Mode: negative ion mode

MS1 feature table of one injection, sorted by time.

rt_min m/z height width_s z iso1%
2.72 1139.391 5.1e0 5 - -
2.73 620.040 5.1e0 6 - -
2.74 611.152 1.0e1 3 - -
2.74 160.890 3.0e0 3 - -
2.75 164.897 3.0e0 4 - -
2.76 115.920 7.1e0 6 - -
2.76 353.890 4.1e0 3 - -
2.77 358.027 2.8e1 11 - -
2.77 279.956 2.3e1 4 - -
2.77 513.153 4.1e0 4 - -
2.77 268.008 5.1e0 3 - -
2.78 102.952 1.2e1 10 - -
2.78 477.030 1.0e1 5 - -
2.79 514.217 1.2e1 4 - -
2.81 115.924 6.1e0 3 - -
2.82 116.931 2.0e1 5 - -
2.82 453.034 1.1e1 3 - -
2.82 162.902 1.0e1 4 - -
2.83 383.950 3.5e1 3 - -
2.83 375.049 2.2e1 3 - -
2.83 385.949 2.0e1 3 - -
2.83 132.867 5.1e0 6 - -
2.84 359.009 3.4e1 3 - -
2.85 477.028 8.1e0 3 - -
2.85 1100.859 5.1e0 4 - -
2.85 1188.891 5.0e0 5 - -
2.87 161.049 1.1e1 4 - -
2.88 429.799 5.1e0 4 - -
2.88 116.927 1.9e1 17 - -
2.88 134.862 6.1e0 3 - -
2.89 178.979 1.2e1 4 - -
2.89 229.019 8.1e0 3 - -
2.90 102.949 2.2e1 24 - -
2.90 103.921 1.0e1 9 - -
2.91 1283.409 4.3e0 6 - -
2.93 593.175 2.4e1 3 - -
2.93 173.868 5.1e0 8 - -
2.93 432.097 1.5e1 3 - -
2.93 118.993 6.1e0 3 - -
2.93 1445.485 2.0e0 5 - -
